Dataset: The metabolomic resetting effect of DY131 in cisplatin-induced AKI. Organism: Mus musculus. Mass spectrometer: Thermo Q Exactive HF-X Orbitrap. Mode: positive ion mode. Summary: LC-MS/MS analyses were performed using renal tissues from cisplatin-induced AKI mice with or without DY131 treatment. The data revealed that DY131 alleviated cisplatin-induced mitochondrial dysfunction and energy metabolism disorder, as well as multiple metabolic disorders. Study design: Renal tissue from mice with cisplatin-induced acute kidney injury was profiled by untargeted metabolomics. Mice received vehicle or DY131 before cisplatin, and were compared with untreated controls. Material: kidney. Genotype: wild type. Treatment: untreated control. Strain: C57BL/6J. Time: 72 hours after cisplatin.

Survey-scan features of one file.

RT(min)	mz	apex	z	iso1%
0.07	208.2	1.8e5	-	-
0.08	256.3	6.6e4	-	-
0.11	169.1	1.8e5	-	-
0.13	187.1	5.9e4	-	-
0.18	279.2	7.3e3	-	-
0.19	85.1	7.9e4	-	-
0.19	189.1	8.0e3	-	-
0.21	76.0	8.5e3	-	-
0.22	106.1	3.6e4	-	-
0.22	296.3	6.1e3	-	-
0.24	214.0	6.3e3	-	-
0.24	284.2	6.1e3	-	-
0.26	236.1	2.8e4	-	-
0.26	238.2	1.8e4	-	-
0.26	328.2	1.4e4	-	-
0.26	196.2	7.9e3	-	-
0.26	223.1	7.8e3	-	-
0.27	225.1	9.3e3	-	-
0.27	254.2	7.7e3	-	-
0.27	176.1	7.1e3	-	-
0.29	145.1	5.2e4	-	-
0.29	265.0	1.3e4	-	-
0.29	433.3	9.5e3	-	-
0.29	612.2	7.2e3	-	-
0.29	251.0	7.0e3	-	-
0.30	85.1	8.5e4	-	-
0.30	82.1	1.1e4	-	-
0.30	227.2	8.6e3	-	-
0.34	137.0	2.6e5	-	-
0.34	142.1	7.4e4	-	-
0.34	294.2	1.1e4	-	-
0.34	217.1	8.2e3	-	-
0.35	196.2	8.7e3	-	-
0.35	192.1	7.7e3	-	-
0.37	133.1	7.9e4	-	-
0.38	429.4	2.8e5	1	37
0.38	491.3	1.2e5	1	29
0.38	220.1	7.7e3	-	-
0.38	354.3	7.5e3	-	-
0.41	396.1	2.9e5	-	-
